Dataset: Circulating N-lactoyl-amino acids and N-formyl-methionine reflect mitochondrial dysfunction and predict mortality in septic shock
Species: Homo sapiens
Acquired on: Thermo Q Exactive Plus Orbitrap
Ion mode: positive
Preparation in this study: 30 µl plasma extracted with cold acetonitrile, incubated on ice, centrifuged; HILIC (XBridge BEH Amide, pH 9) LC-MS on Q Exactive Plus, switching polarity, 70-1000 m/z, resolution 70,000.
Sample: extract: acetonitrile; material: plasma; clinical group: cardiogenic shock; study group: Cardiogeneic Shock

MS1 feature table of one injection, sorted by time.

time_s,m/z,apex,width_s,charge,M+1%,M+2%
172,202.086,7.5e4,21,-,-,-
172,346.213,6.9e4,19,-,-,-
172,77.038,6.5e4,17,-,-,-
172,115.050,5.3e4,22,-,-,-
172,161.098,5.2e4,15,-,-,-
172,138.066,4.6e4,18,-,-,-
173,122.081,9.5e5,6,-,-,-
173,154.061,3.4e5,5,-,-,-
173,360.274,2.7e5,24,-,-,-
173,356.243,1.5e5,23,-,-,-
173,264.134,1.0e5,28,-,-,-
173,383.171,9.7e4,9,-,-,-
173,88.039,8.5e4,26,-,-,-
174,554.813,1.7e5,14,-,-,-
174,247.053,1.5e5,15,-,-,-
174,586.272,1.2e5,5,-,-,-
174,140.082,1.1e5,19,-,-,-
174,207.103,9.9e4,26,-,-,-
174,247.160,9.3e4,9,-,-,-
174,935.044,7.0e4,10,-,-,-
174,145.084,6.8e4,15,-,-,-
174,455.367,6.4e4,5,-,-,-
174,491.286,6.2e4,12,-,-,-
175,160.095,9.5e5,27,-,-,-
175,170.060,8.9e5,28,-,-,-
175,247.125,7.3e5,24,1,14,-
175,247.129,3.7e5,24,1,21,-
175,246.980,3.5e5,8,-,-,-
175,142.065,3.1e5,24,-,-,-
175,143.073,2.7e5,24,-,-,-
175,582.246,2.2e5,29,-,-,-
175,158.084,2.2e5,12,-,-,-
175,256.300,2.1e5,98,-,-,-
175,304.056,1.9e5,8,-,-,-
175,490.207,1.5e5,10,-,-,-
175,104.071,1.5e5,15,-,-,-
175,247.166,1.2e5,19,-,-,-
175,108.056,1.1e5,26,-,-,-
175,291.145,7.1e4,28,-,-,-
175,545.239,7.1e4,7,-,-,-
175,317.149,7.0e4,7,-,-,-
175,206.094,6.7e4,26,-,-,-
175,159.098,6.0e4,6,-,-,-
175,480.213,5.5e4,13,-,-,-
176,492.993,1.1e6,16,1,17,20
176,187.087,1.1e6,28,1,14,-
176,306.164,6.7e5,31,-,-,-
176,247.239,3.4e5,24,-,-,-
176,230.082,2.2e5,24,-,-,-
176,245.186,2.1e5,20,-,-,-
176,183.092,1.6e5,26,-,-,-
176,169.076,1.6e5,19,-,-,-
176,147.063,1.1e5,22,-,-,-
176,947.023,9.9e4,9,-,-,-
176,206.118,8.8e4,10,-,-,-
176,148.000,8.6e4,35,-,-,-
176,143.082,7.4e4,27,-,-,-
176,122.096,7.0e4,20,-,-,-
176,220.108,6.1e4,21,-,-,-
176,636.399,5.1e4,6,-,-,-
176,103.448,4.9e4,7,-,-,-
176,785.651,4.7e4,9,-,-,-
178,154.061,1.0e6,11,1,7,-
178,286.103,8.1e5,12,1,15,-
178,151.061,5.9e5,12,1,6,-
178,245.092,4.9e5,21,-,-,-
178,269.105,3.2e5,13,-,-,-
178,554.311,3.2e5,12,-,-,-
178,283.104,2.9e5,12,-,-,-
178,112.051,2.9e5,12,-,-,-
178,278.150,2.6e5,23,-,-,-
178,247.133,2.4e5,27,-,-,-
178,248.124,2.2e5,7,-,-,-
178,304.099,1.9e5,14,-,-,-
178,315.134,1.9e5,24,-,-,-
178,141.139,1.7e5,11,-,-,-
178,301.080,1.4e5,13,-,-,-
178,230.095,1.2e5,22,-,-,-
178,118.061,1.0e5,24,-,-,-
178,953.030,9.2e4,9,-,-,-
178,146.980,8.3e4,27,-,-,-
178,110.071,7.8e4,15,-,-,-
178,99.067,7.8e4,9,-,-,-
178,247.370,7.6e4,26,-,-,-
178,523.288,7.3e4,13,-,-,-
178,269.239,6.1e4,8,-,-,-
178,123.085,5.9e4,20,-,-,-
178,759.286,4.3e4,14,-,-,-
178,72.044,4.3e4,14,-,-,-
179,80.049,4.5e5,22,-,-,-
179,270.087,3.0e5,13,-,-,-
179,723.119,2.2e5,12,-,-,-
179,829.355,1.5e5,20,-,-,-
179,174.091,1.1e5,20,-,-,-
179,77.038,9.3e4,5,-,-,-
179,640.255,4.9e4,9,-,-,-
180,531.164,1.9e5,11,-,-,-
180,592.121,1.8e5,9,-,-,-
180,569.213,1.4e5,22,-,-,-
180,214.144,1.3e5,20,-,-,-
180,102.020,6.7e4,40,-,-,-
180,666.248,5.3e4,14,-,-,-
180,130.086,5.3e4,11,-,-,-
180,168.102,4.9e4,6,-,-,-
180,132.102,4.2e4,13,-,-,-
181,202.180,8.0e5,8,1,13,-
181,319.069,1.8e5,14,-,-,-
181,136.062,1.7e5,14,-,-,-
181,359.124,1.6e5,18,-,-,-
181,745.102,1.1e5,9,1,45,-
181,145.076,1.1e5,14,-,-,-
181,549.195,1.1e5,11,-,-,-
181,162.058,1.0e5,11,-,-,-
181,851.337,9.7e4,11,-,-,-
181,655.247,8.1e4,8,-,-,-
181,310.116,7.6e4,14,-,-,-
181,694.060,7.0e4,9,-,-,-
181,653.232,6.2e4,11,-,-,-
181,215.082,4.4e4,11,-,-,-
182,308.085,3.8e5,9,-,-,-
182,305.085,3.4e5,8,-,-,-
182,464.149,1.9e5,8,1,27,-
182,144.982,1.6e5,30,-,-,-
182,248.058,1.2e5,13,-,-,-
182,204.102,1.2e5,8,-,-,-
182,288.087,7.9e4,9,-,-,-
182,218.175,5.6e4,9,-,-,-
182,553.146,5.0e4,7,-,-,-
183,409.147,8.9e5,16,1,19,-
183,137.071,8.5e5,28,-,-,-
183,279.132,8.1e5,8,1,13,-
183,537.172,2.9e5,7,1,21,-
183,121.065,1.6e5,13,-,-,-
183,528.317,1.5e5,13,1,31,-
183,639.252,1.5e5,13,-,-,-
183,246.109,1.1e5,9,-,-,-
183,425.121,1.0e5,13,-,-,-
183,486.130,9.1e4,8,-,-,-
183,687.227,8.7e4,9,-,-,-
183,283.128,6.9e4,12,-,-,-
183,139.988,6.4e4,9,-,-,-
183,330.098,5.4e4,7,-,-,-
183,216.123,5.2e4,9,-,-,-
183,259.074,4.9e4,11,-,-,-
183,159.970,4.9e4,9,-,-,-
183,500.179,4.5e4,9,-,-,-
183,264.106,4.4e4,9,-,-,-
183,290.269,4.3e4,7,-,-,-
183,329.005,4.2e4,10,-,-,-
185,199.001,4.3e5,27,-,-,-
185,293.147,3.4e5,14,1,19,-
185,200.997,1.6e5,25,-,-,-
185,665.245,1.2e5,15,-,-,-
185,661.235,9.8e4,7,-,-,-
185,201.022,9.2e4,12,-,-,-
185,295.105,9.2e4,7,-,-,-
185,588.211,7.0e4,9,-,-,-
185,247.062,6.6e4,5,-,-,-
185,430.162,6.6e4,12,-,-,-
185,307.045,4.5e4,9,-,-,-
185,503.654,4.2e4,7,-,-,-
185,187.126,4.2e4,7,-,-,-
186,157.975,8.0e4,28,-,-,-
187,405.128,6.5e5,6,1,16,-
187,305.197,2.5e5,8,1,24,-
187,174.103,2.3e5,8,-,-,-
187,291.072,1.8e5,13,-,-,-
187,200.054,1.6e5,6,-,-,-
187,104.992,1.5e5,11,-,-,-
187,269.126,7.4e4,7,-,-,-
187,252.106,7.2e4,11,-,-,-
187,605.237,6.2e4,12,-,-,-
187,375.098,5.0e4,6,-,-,-
187,308.184,4.6e4,7,-,-,-
188,175.002,1.1e6,6,1,5,6
188,295.066,5.1e5,5,-,-,-
188,138.043,4.6e5,5,-,-,-
188,415.134,4.3e5,7,1,20,-
188,224.029,1.3e5,4,-,-,-
188,160.025,8.7e4,5,-,-,-
188,431.107,7.0e4,6,-,-,-
188,258.153,6.9e4,12,-,-,-
188,315.203,5.5e4,8,-,-,-
188,111.092,5.3e4,21,-,-,-
189,407.131,8.3e5,14,1,17,59
189,182.104,7.6e5,5,-,-,-
189,125.071,1.9e5,28,-,-,-
189,195.099,1.9e5,5,-,-,-
189,429.113,6.8e4,6,-,-,-
189,248.141,5.3e4,10,-,-,-
189,290.175,4.5e4,6,-,-,-
191,393.152,1.1e6,12,1,20,-
191,273.084,5.5e5,8,-,-,-
191,257.113,5.0e5,8,1,13,-
191,416.228,4.3e5,4,-,-,-
191,195.138,3.9e5,5,-,-,-
191,358.259,3.2e5,14,1,23,-
191,158.118,2.7e5,5,-,-,-
191,333.246,2.1e5,13,-,-,-
191,530.103,1.7e5,11,-,-,-
191,186.076,1.6e5,7,-,-,-
191,456.311,1.3e5,8,1,33,-
191,152.022,1.3e5,8,-,-,-
191,274.201,1.2e5,17,-,-,-
191,262.012,1.2e5,8,-,-,-
191,423.105,1.2e5,11,-,-,-
191,110.035,1.2e5,5,-,-,-
191,499.001,1.0e5,5,-,-,-
191,126.066,9.2e4,5,-,-,-
191,119.035,8.9e4,5,-,-,-
191,181.061,7.6e4,11,-,-,-
191,195.077,7.1e4,15,-,-,-
191,174.998,7.0e4,7,-,-,-
191,127.123,6.5e4,7,-,-,-
191,186.112,6.0e4,5,-,-,-
191,314.147,5.5e4,11,-,-,-
191,402.285,5.3e4,11,-,-,-
192,385.149,1.1e6,22,-,-,-
192,80.948,4.8e5,12,-,-,-
192,402.176,4.1e5,20,-,-,-
192,484.229,3.1e5,5,-,-,-
192,245.077,2.7e5,5,-,-,-
192,193.163,2.5e5,5,-,-,-
192,370.208,2.4e5,12,-,-,-
192,82.945,2.3e5,7,-,-,-
192,96.922,2.1e5,8,-,-,-
192,500.224,2.0e5,8,-,-,-
192,111.044,2.0e5,5,-,-,-
192,600.346,1.5e5,12,-,-,-
192,432.223,1.2e5,7,-,-,-
192,106.037,1.1e5,19,-,-,-
192,198.862,1.1e5,3,-,-,-
192,646.145,7.6e4,6,-,-,-
192,98.919,5.9e4,8,-,-,-
193,568.096,2.0e5,8,-,-,-
193,339.141,1.9e5,9,-,-,-
193,99.043,1.7e5,13,-,-,-
193,397.244,1.7e5,5,-,-,-
193,364.161,8.6e4,6,-,-,-
194,394.172,4.6e5,11,1,23,-
194,208.133,2.9e5,11,-,-,-
194,370.172,2.7e5,8,-,-,-
194,249.107,1.4e5,6,-,-,-
194,155.093,1.0e5,11,-,-,-
194,555.211,1.0e5,6,-,-,-
194,484.290,7.7e4,15,-,-,-
194,302.196,7.1e4,13,-,-,-
194,408.179,6.4e4,5,-,-,-
194,196.865,6.4e4,6,-,-,-
194,89.071,5.8e4,16,-,-,-
194,104.107,5.6e4,20,-,-,-
194,603.266,5.5e4,8,-,-,-
195,172.119,7.9e5,11,-,-,-
195,124.087,3.7e5,100,-,-,-
195,114.734,3.6e5,8,-,-,-
195,498.208,1.6e5,8,-,-,-
195,371.168,8.5e4,12,-,-,-
195,82.053,6.2e4,14,-,-,-
195,450.202,5.1e4,7,-,-,-
196,113.404,3.5e5,9,-,-,-
196,387.165,2.8e5,31,-,-,-
196,370.158,1.2e5,17,-,-,-
196,180.110,8.5e4,13,-,-,-
196,165.091,8.3e4,20,-,-,-
196,254.824,6.3e4,14,-,-,-
198,100.076,2.1e5,17,-,-,-
198,112.050,1.9e5,11,-,-,-
198,93.022,6.7e4,7,-,-,-
199,386.152,2.5e5,20,-,-,-
199,86.071,2.2e5,9,-,-,-
199,233.165,1.4e5,5,-,-,-
199,226.082,1.3e5,12,-,-,-
199,71.047,4.8e4,12,-,-,-
200,369.154,5.3e5,18,-,-,-
200,179.107,4.9e5,13,-,-,-
200,151.075,1.8e5,12,-,-,-
200,430.207,1.3e5,12,-,-,-
200,170.045,1.2e5,5,-,-,-
200,351.144,1.2e5,17,-,-,-
200,333.133,8.2e4,18,-,-,-
200,475.171,7.5e4,5,-,-,-
200,255.145,7.5e4,5,-,-,-
200,79.227,7.3e4,8,-,-,-
200,195.102,6.5e4,6,-,-,-
200,79.006,5.9e4,7,-,-,-
200,314.779,4.7e4,8,-,-,-
200,529.320,4.3e4,9,-,-,-
201,193.122,7.5e5,18,1,13,-
201,114.081,6.6e5,11,-,-,-
201,114.054,4.6e5,14,-,-,-
201,127.123,1.7e5,6,-,-,-
201,330.227,1.5e5,13,-,-,-
201,403.178,1.3e5,21,-,-,-
201,167.070,1.2e5,8,-,-,-
201,180.088,1.2e5,9,-,-,-
201,123.044,1.1e5,8,-,-,-
201,217.122,6.3e4,5,-,-,-
202,220.133,5.7e4,10,-,-,-
202,96.044,5.4e4,42,-,-,-
202,364.142,4.6e4,20,-,-,-
204,115.050,8.1e5,5,-,-,-
204,312.130,4.0e5,10,1,12,-
204,111.055,3.3e5,51,-,-,-
204,114.027,2.6e5,5,-,-,-
204,175.054,1.0e5,12,-,-,-
204,156.077,7.2e4,10,-,-,-
204,243.128,5.6e4,11,-,-,-
204,230.140,5.5e4,43,-,-,-
204,703.823,4.7e4,6,-,-,-
204,317.248,4.6e4,9,-,-,-
205,247.093,9.9e5,9,1,13,-
205,142.086,9.4e5,10,1,7,-
205,272.186,4.4e5,11,1,19,-
205,514.337,1.7e5,16,1,32,-
205,212.074,1.4e5,11,-,-,-
205,229.082,1.1e5,9,-,-,-
205,372.202,1.1e5,24,-,-,-
205,328.212,9.7e4,17,-,-,-
205,264.106,8.1e4,25,-,-,-
205,94.065,6.5e4,12,-,-,-
205,261.145,6.4e4,12,-,-,-
205,223.097,6.0e4,10,-,-,-
205,133.050,5.2e4,7,-,-,-
205,248.128,5.0e4,9,-,-,-
205,211.071,4.5e4,7,-,-,-
206,278.069,2.4e5,11,1,15,-
206,299.237,1.4e5,13,1,25,-
206,79.450,1.2e5,9,-,-,-
206,157.061,6.9e4,7,-,-,-
206,97.028,4.7e4,6,-,-,-
207,251.103,8.3e5,12,1,14,-
207,139.050,1.5e5,14,-,-,-
207,245.092,1.3e5,32,-,-,-
207,120.011,1.2e5,32,-,-,-
207,285.258,1.2e5,17,1,23,-
207,122.096,1.1e5,14,-,-,-
207,254.118,1.0e5,9,-,-,-
207,83.086,8.2e4,6,-,-,-
207,160.133,7.0e4,19,-,-,-
207,115.039,5.4e4,11,-,-,-
207,144.138,5.3e4,6,-,-,-
207,159.051,5.3e4,6,-,-,-
207,318.228,4.8e4,10,-,-,-
207,158.045,4.4e4,8,-,-,-
208,257.150,1.0e6,11,1,14,-
208,530.275,8.6e5,9,1,32,6
208,271.093,6.0e5,10,1,14,-
208,127.073,6.0e5,9,-,-,-
208,125.164,5.4e5,5,-,-,-
208,263.103,5.2e5,24,-,-,-
208,88.076,3.7e5,112,-,-,-
208,181.061,2.4e5,10,-,-,-
208,179.147,1.5e5,4,-,-,-
208,259.093,1.3e5,9,-,-,-
208,87.092,1.0e5,9,-,-,-
208,258.109,1.0e5,11,-,-,-
208,233.129,7.6e4,9,-,-,-
208,174.055,5.7e4,14,-,-,-
208,233.092,5.4e4,12,-,-,-
208,240.072,4.8e4,17,-,-,-
210,121.040,8.1e4,15,-,-,-
210,128.143,4.3e4,8,-,-,-
211,665.245,1.8e5,8,1,36,-
211,646.145,5.5e4,16,-,-,-
212,102.128,5.6e5,6,-,-,-
212,110.071,7.2e4,20,-,-,-
212,377.146,5.7e4,8,-,-,-
214,150.113,7.9e5,8,1,6,-
214,583.255,5.1e5,8,1,32,-
214,603.293,3.7e5,5,1,36,-
214,126.066,2.8e5,8,-,-,-
214,621.304,2.5e5,5,1,26,-
214,163.042,2.4e5,10,-,-,-
214,530.104,1.8e5,6,-,-,-
214,279.097,1.7e5,15,1,14,-
214,298.115,1.5e5,9,-,-,-
214,638.330,1.1e5,5,-,-,-
214,78.425,1.0e5,4,-,-,-
214,154.072,9.0e4,9,-,-,-
214,416.316,8.7e4,6,-,-,-
214,361.274,6.9e4,10,-,-,-
214,244.093,5.3e4,6,-,-,-
214,133.032,4.6e4,9,-,-,-
214,262.119,4.5e4,30,-,-,-
215,296.149,2.3e5,9,1,21,-
215,112.051,1.9e5,10,-,-,-
215,633.357,1.0e5,6,-,-,-
215,158.118,1.0e5,9,-,-,-
216,485.268,3.0e5,5,-,-,-
216,352.121,2.3e5,5,-,-,-
216,227.175,2.3e5,6,-,-,-
216,370.132,2.2e5,5,-,-,-
216,548.234,1.8e5,7,1,27,-
216,182.067,1.5e5,9,-,-,-
216,579.293,8.2e4,6,-,-,-
216,597.303,6.2e4,5,-,-,-
216,111.092,5.8e4,58,-,-,-
216,206.045,4.5e4,9,-,-,-
217,328.121,3.0e5,5,-,-,-
217,78.425,1.8e5,6,-,-,-
